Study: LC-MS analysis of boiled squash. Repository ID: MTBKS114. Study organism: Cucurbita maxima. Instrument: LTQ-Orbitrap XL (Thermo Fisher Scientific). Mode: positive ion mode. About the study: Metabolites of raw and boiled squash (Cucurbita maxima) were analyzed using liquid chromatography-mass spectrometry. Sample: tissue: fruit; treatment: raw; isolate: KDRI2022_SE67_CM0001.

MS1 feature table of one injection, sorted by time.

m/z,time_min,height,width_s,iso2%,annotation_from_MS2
223.989,4.83,1.6e7,14,27,
265.015,4.83,1.5e7,14,26,
152.037,4.83,8.6e6,10,5,
128.019,4.83,8.6e6,10,12,
111.010,4.83,5.5e6,9,-,
242.000,4.83,5.2e6,13,26,
239.967,4.83,5.1e6,13,13,
156.014,4.83,4.0e6,10,10,
169.046,4.83,3.9e6,13,12,
167.013,4.83,3.9e6,7,-,
152.038,4.83,3.6e6,6,12,
423.955,4.83,1.9e6,11,57,
170.066,4.83,1.3e6,14,13,
309.974,4.83,1.0e6,14,38,
198.940,4.83,9.1e5,11,13,
182.962,4.83,8.5e5,14,23,
102.034,4.83,8.0e5,13,-,
151.035,4.85,6.7e7,9,15,
171.992,4.85,8.1e5,13,-,
110.009,4.88,4.6e7,9,13,
147.113,5.09,1.7e6,7,-,
203.223,5.12,3.5e6,5,-,
147.113,5.17,1.5e7,9,-,
130.086,5.17,1.6e6,6,-,
131.082,5.25,1.5e7,8,-,
148.116,5.25,9.8e5,11,-,
206.993,5.30,8.3e5,8,-,
122.925,5.32,1.4e7,6,-,
203.223,5.32,5.9e6,15,-,
174.886,5.35,2.9e6,6,-,
212.842,5.37,1.1e7,8,-,
296.804,5.37,4.9e6,9,-,
380.765,5.37,3.7e6,9,35,
386.721,5.37,2.3e6,6,-,
470.683,5.37,2.3e6,6,-,
214.840,5.37,2.2e6,8,-,
554.644,5.37,2.1e6,6,-,
298.802,5.37,1.3e6,9,-,
556.642,5.37,1.2e6,6,-,
348.765,5.37,1.2e6,8,-,
638.606,5.37,1.1e6,6,-,
273.136,5.37,1.1e6,16,6,
472.681,5.37,1.0e6,6,-,
722.567,5.37,9.7e5,6,73,
388.719,5.37,8.0e5,6,-,
644.562,5.37,7.3e5,6,-,
464.726,5.40,2.3e6,9,47,
548.688,5.40,1.7e6,11,-,
550.686,5.40,8.8e5,11,-,
122.925,5.42,2.2e7,5,-,
632.649,5.42,1.3e6,11,-,
716.611,5.42,1.1e6,11,73,
800.572,5.42,8.4e5,6,84,
626.693,5.50,3.1e6,9,58,
710.654,5.50,2.8e6,9,66,
794.616,5.50,2.2e6,9,77,
878.577,5.50,1.8e6,9,91,
962.539,5.50,1.2e6,9,95,
1048.498,5.50,9.2e5,9,37,
336.949,5.50,7.5e5,7,-,
122.925,5.52,3.6e7,10,15,
290.847,5.52,1.9e7,12,28,
206.886,5.52,1.6e7,12,22,
542.731,5.52,6.7e6,9,47,
458.770,5.52,6.5e6,9,42,
374.809,5.52,4.1e6,12,35,
194.033,5.55,7.5e5,7,-,
251.031,5.57,4.7e6,4,-,
334.992,5.57,2.6e6,6,-,
296.813,5.57,2.2e6,6,-,
418.953,5.57,1.9e6,6,-,
380.774,5.57,1.7e6,6,-,
134.081,5.57,1.6e6,4,-,
502.915,5.57,1.5e6,6,-,
586.876,5.57,1.3e6,4,-,
464.736,5.57,1.2e6,6,-,
548.697,5.57,1.0e6,6,-,
189.160,5.60,1.2e7,7,-,
213.075,5.60,1.1e7,6,7,
212.852,5.60,3.0e6,7,-,
349.008,5.60,1.7e6,4,-,
123.594,5.60,1.6e6,6,-,
386.963,5.60,1.2e6,6,-,
246.181,5.60,7.4e5,6,-,
175.119,5.62,6.2e7,7,-,
174.896,5.62,5.6e6,6,-,
176.122,5.62,3.9e6,9,-,
134.081,5.62,3.4e6,6,-,
311.052,5.62,2.2e6,6,-,
156.077,5.62,2.0e6,9,-,
310.829,5.62,1.5e6,6,-,
176.116,5.62,9.0e5,6,-,
176.894,5.62,7.9e5,6,-,
517.012,5.65,2.3e6,6,12,
272.873,5.65,9.1e5,6,-,
381.079,5.67,1.6e7,7,7,
178.071,5.67,1.3e7,4,1,
543.132,5.67,4.4e6,9,7,
266.160,5.67,1.6e6,7,-,
203.103,5.67,1.4e6,7,-,
219.026,5.67,1.1e6,10,-,
441.100,5.67,8.5e5,10,-,
304.150,5.67,8.3e5,9,-,
337.172,5.67,8.1e5,7,-,
175.119,5.69,1.7e7,7,-,
106.050,5.69,8.3e6,7,-,
448.166,5.69,3.8e6,7,2,
171.017,5.69,3.7e6,6,6,
520.187,5.69,3.3e6,6,-,
723.196,5.69,2.7e6,6,5,
134.081,5.69,2.2e6,9,-,
388.181,5.69,1.6e6,10,-,
134.045,5.69,1.5e6,6,-,
225.087,5.69,1.4e6,7,-,
343.123,5.69,8.7e5,9,-,
360.150,5.69,7.6e5,7,-,
133.061,5.72,8.2e7,7,1,
475.177,5.72,1.5e7,7,2,
637.230,5.72,2.1e6,6,5,
399.144,5.72,2.0e6,7,-,
513.133,5.72,7.5e5,7,-,
133.061,5.74,7.5e7,6,1,
393.090,5.74,1.2e6,9,-,
265.114,5.74,1.0e6,7,-,
799.283,5.77,1.8e6,8,-,
476.161,5.79,1.2e7,8,2,
116.034,5.79,7.9e6,12,-,
268.139,5.79,7.8e6,6,1,
130.050,5.79,7.3e6,4,-,
800.267,5.79,4.8e6,8,8,
120.066,5.79,2.7e6,4,-,
148.080,5.79,2.4e6,4,53,
705.185,5.79,1.7e6,9,4,
394.074,5.79,1.4e6,6,-,
134.064,5.79,1.2e6,5,-,
104.107,5.79,8.4e5,6,-,
134.045,5.82,7.9e7,8,1,
147.073,5.82,1.1e6,8,-,
147.076,5.84,1.6e8,9,1,
130.050,5.84,2.5e7,5,-,
148.080,5.84,9.1e6,9,14,
813.298,5.84,3.2e6,8,8,
184.073,5.84,2.4e6,6,-,
130.050,5.87,2.2e7,4,1,
120.066,5.87,9.2e6,6,-,
189.135,5.87,5.5e6,8,-,
293.145,5.87,2.9e6,6,-,
489.192,5.87,2.3e6,9,-,
185.032,5.87,1.4e6,9,7,
134.045,5.89,2.9e7,4,-,
120.066,5.89,1.4e7,12,1,
148.060,5.89,1.7e6,6,-,
393.127,5.89,8.9e5,7,-,
651.245,5.92,3.0e6,6,5,
102.055,5.92,1.0e6,6,-,
104.107,5.94,7.0e7,6,-,
150.076,5.94,3.5e7,9,1,C5H12NO4+
120.066,5.94,1.8e7,7,-,
130.050,5.94,1.6e7,9,-,
543.132,5.94,2.5e6,7,6,
638.214,5.94,2.3e6,7,5,
654.245,5.94,2.2e6,4,-,
624.235,5.94,1.6e6,6,-,
314.108,5.94,1.1e6,7,-,
462.182,5.94,1.1e6,6,-,
492.192,5.94,8.2e5,7,-,
132.066,5.94,7.6e5,6,-,
104.107,5.96,6.7e7,6,-,
149.064,5.96,3.4e6,4,-,
300.129,5.96,1.0e6,6,-,
252.108,5.96,8.3e5,7,-,
522.203,5.96,7.6e5,6,-,
104.071,5.99,1.0e7,6,-,
652.229,5.99,5.9e6,7,-,
198.097,5.99,1.5e6,7,-,
394.111,5.99,8.7e5,9,-,
148.060,6.01,1.8e8,4,1,
258.110,6.01,3.0e6,9,-,
328.124,6.01,1.6e6,9,-,
104.071,6.03,2.0e7,6,-,
130.050,6.03,1.6e7,12,-,
149.064,6.03,1.0e7,10,1,
490.176,6.03,9.4e6,13,3,
102.055,6.03,3.1e6,12,-,
148.060,6.06,1.9e8,6,1,
145.050,6.06,2.8e6,7,-,
134.081,6.06,1.5e6,9,-,
127.039,6.06,1.4e6,6,-,
161.092,6.06,1.1e6,9,-,
217.082,6.06,9.7e5,9,-,
176.103,6.11,8.1e5,8,-,
343.123,6.13,2.0e6,9,2,
166.053,6.13,1.4e6,9,-,
183.086,6.13,1.3e6,9,-,
309.129,6.13,9.2e5,11,-,
223.081,6.13,8.1e5,9,-,
148.060,6.16,5.7e7,6,-,
198.097,6.19,3.6e6,23,1,
204.087,6.19,3.0e6,8,-,
472.166,6.19,8.7e5,9,-,
163.060,6.21,4.6e6,12,1,
342.139,6.21,4.0e6,11,1,
504.192,6.21,1.4e6,11,3,
325.113,6.24,9.7e7,13,2,
289.092,6.24,6.8e6,13,1,
127.039,6.24,5.1e6,14,-,
649.219,6.24,4.3e6,11,6,
271.081,6.24,2.8e6,11,-,
370.171,6.24,2.4e6,13,1,
253.071,6.24,1.3e6,11,-,
259.081,6.24,1.2e6,11,-,
307.102,6.24,9.9e5,13,-,
223.060,6.24,9.4e5,11,-,
145.050,6.27,7.6e6,17,1,
219.026,6.27,3.4e6,17,6,
180.087,6.27,3.1e6,16,1,
226.128,6.27,2.4e6,19,-,
702.266,6.27,1.1e6,13,7,
118.086,6.27,1.0e6,5,-,
204.087,6.29,6.4e6,12,1,
153.076,6.29,2.2e6,14,-,
117.055,6.29,1.2e6,11,-,
667.229,6.29,1.2e6,16,5,
310.113,6.29,9.8e5,10,-,
177.062,6.32,8.9e5,8,-,
192.087,6.32,8.1e5,8,-,
487.166,6.35,6.0e6,11,3,
505.176,6.35,5.5e6,9,3,
1009.346,6.35,1.4e6,8,14,
235.129,6.37,9.7e6,8,1,
684.256,6.37,8.2e6,9,7,
118.086,6.37,6.3e6,9,-,
705.185,6.37,2.3e6,9,5,
712.287,6.37,2.0e6,8,8,
146.081,6.37,1.4e6,8,-,
1026.372,6.37,1.2e6,11,12,
129.066,6.37,1.1e6,5,-,
1350.479,6.37,1.0e6,6,24,
191.103,6.40,5.5e6,6,-,
222.097,6.40,2.4e6,11,-,
129.066,6.42,4.1e6,6,-,
236.184,6.42,1.2e6,11,-,
203.150,6.45,3.5e7,9,-,
332.155,6.45,1.5e6,9,-,
134.081,6.47,1.9e6,6,-,
315.128,6.47,1.2e6,9,-,
360.186,6.47,8.5e5,7,-,
116.071,6.50,1.9e6,5,-,
173.092,6.50,1.6e6,5,-,
360.150,6.52,1.5e7,30,2,
381.079,6.52,4.2e6,30,7,
702.266,6.52,2.4e6,10,6,
476.197,6.52,9.3e5,6,-,
1044.383,6.55,1.7e6,9,13,
160.097,6.57,4.1e6,7,-,
343.123,6.57,2.8e6,27,2,
116.071,6.60,2.6e7,7,-,
458.187,6.60,4.6e6,9,2,
730.298,6.60,9.8e5,18,6,
388.181,6.62,2.0e7,13,2,
138.055,6.62,2.8e6,4,-,
342.139,6.62,2.5e6,9,-,
289.092,6.62,2.1e6,13,-,
504.192,6.62,9.0e5,10,3,
325.113,6.65,2.0e7,13,2,
649.219,6.65,1.4e6,7,5,
161.092,6.67,3.7e7,4,-,
503.208,6.67,5.2e6,9,3,
144.066,6.67,1.2e6,7,-,
143.082,6.67,9.0e5,7,-,
161.092,6.69,2.6e7,4,1,
127.039,6.69,2.1e6,24,-,
685.240,6.69,8.0e5,16,6,
138.055,6.72,8.7e7,6,1,
173.092,6.72,1.1e7,9,-,
222.097,6.72,3.5e6,9,-,
205.118,6.72,3.3e6,4,-,
677.261,6.72,1.5e6,9,5,
322.150,6.72,7.9e5,7,-,
857.325,6.74,5.8e6,9,9,
515.208,6.74,4.3e6,12,3,
138.055,6.77,1.3e8,7,-,
275.103,6.77,1.7e6,6,-,
187.108,6.77,1.3e6,7,-,
153.076,6.79,2.1e6,9,2,
330.176,6.79,1.7e6,7,-,
123.065,6.79,1.6e6,7,-,
315.128,6.79,1.6e6,7,-,
569.229,6.79,7.6e5,7,-,
360.186,6.79,7.5e5,7,-,
302.144,6.82,3.2e6,7,-,
285.118,6.82,1.7e6,7,-,
587.229,6.86,1.3e6,8,4,
143.081,6.86,9.8e5,5,-,
593.192,6.86,7.9e5,8,-,
522.203,6.89,3.9e6,10,3,
550.234,6.89,1.3e6,10,4,
864.320,6.89,9.6e5,10,12,
543.132,6.89,9.2e5,10,-,
175.108,6.92,8.7e5,5,-,
263.087,6.98,1.8e6,8,-,
330.139,6.98,1.2e6,10,-,
744.083,7.00,9.1e5,7,-,
162.112,7.00,7.6e5,8,-,
175.108,7.03,1.3e7,8,1,
238.038,7.03,1.3e6,8,-,
193.071,7.06,6.9e6,8,-,
144.102,7.06,6.1e6,8,-,
147.065,7.06,2.3e6,6,-,
129.055,7.06,1.9e6,5,-,
228.108,7.06,1.7e6,8,-,
249.037,7.06,1.5e6,8,6,
272.088,7.06,1.3e6,6,-,
230.113,7.08,1.9e7,6,2,
238.092,7.08,3.7e6,8,-,
220.082,7.08,1.3e6,6,-,
256.139,7.08,1.3e6,8,-,
258.108,7.08,7.6e5,8,-,
131.118,7.08,7.4e5,8,-,
219.097,7.11,1.9e6,7,-,
205.118,7.11,1.3e6,7,-,
256.081,7.13,3.2e7,6,1,
176.103,7.13,1.8e7,6,-,
305.109,7.13,1.0e7,4,-,
331.088,7.13,6.9e6,7,-,
306.093,7.13,6.0e6,6,-,
291.130,7.13,5.6e6,6,-,
286.150,7.13,2.9e6,6,-,
664.116,7.13,2.7e6,6,-,
124.039,7.13,2.7e6,6,-,
314.181,7.13,2.0e6,6,-,
269.123,7.13,2.0e6,6,-,
356.119,7.13,1.6e6,6,-,
332.562,7.13,1.5e6,6,-,
302.135,7.13,1.2e6,6,-,
348.070,7.13,1.1e6,4,-,
219.134,7.13,9.7e5,6,-,
339.092,7.13,8.4e5,6,-,
141.018,7.13,8.1e5,6,-,
132.102,7.13,8.0e5,6,-,
316.160,7.13,7.9e5,9,-,
607.208,7.13,7.9e5,6,-,
344.134,7.16,1.2e7,8,1,
307.083,7.16,5.8e6,8,-,
177.039,7.16,4.6e6,7,-,
174.076,7.16,2.1e6,6,-,
182.081,7.16,1.9e6,8,-,
189.123,7.16,1.9e6,6,-,
674.215,7.16,1.6e6,6,-,
520.166,7.16,1.6e6,4,-,
613.159,7.16,1.6e6,6,7,
146.092,7.16,1.4e6,4,-,
192.087,7.16,1.0e6,6,-,
278.123,7.16,7.6e5,8,-,
130.086,7.18,4.7e7,4,-,
332.134,7.18,1.9e6,21,-,
130.086,7.20,4.1e7,5,-,
118.086,7.25,4.0e7,7,-,
190.119,7.25,6.8e6,10,1,
460.202,7.25,1.1e6,12,-,
118.086,7.30,3.2e7,12,1,
118.086,7.38,2.4e7,7,-,
308.091,7.48,4.2e7,23,5,
615.175,7.48,2.6e6,17,8,
118.086,7.61,1.5e6,8,-,
171.149,7.72,8.2e5,66,-,
171.149,7.80,8.5e5,26,-,
118.086,8.09,1.3e6,15,-,
293.008,8.23,1.8e6,79,-,
118.086,8.26,1.8e6,15,-,
171.149,8.53,8.4e5,30,-,
118.086,8.56,3.6e6,8,-,
118.086,8.66,3.9e6,10,-,
130.086,8.69,1.4e6,21,-,
118.086,8.74,3.5e6,6,-,
118.086,8.80,3.4e6,11,-,
150.058,8.85,8.4e5,11,-,
177.039,8.88,7.8e5,44,-,
130.086,8.99,1.5e6,21,-,
150.058,9.02,1.5e6,12,-,
150.058,9.16,2.1e6,13,-,
130.086,9.24,2.1e6,13,-,
130.086,9.29,2.0e6,26,-,
158.003,9.38,7.9e5,58,-,
150.058,9.54,2.0e6,10,-,
195.088,9.59,8.6e5,217,-,
171.149,9.59,8.5e5,8,-,
150.058,9.68,3.9e6,8,6,
150.058,9.73,4.7e6,10,5,
171.149,9.73,8.0e5,8,-,
171.149,9.81,8.7e5,18,-,
256.081,9.90,2.3e6,17,1,
146.118,10.21,1.7e6,5,-,
286.150,10.21,1.0e6,10,-,
314.181,10.21,9.9e5,11,-,
133.032,10.21,9.0e5,6,-,
308.091,10.23,1.1e8,6,4,
150.058,10.23,3.9e7,6,4,
615.175,10.23,8.2e6,6,-,
305.109,10.23,4.5e6,6,-,
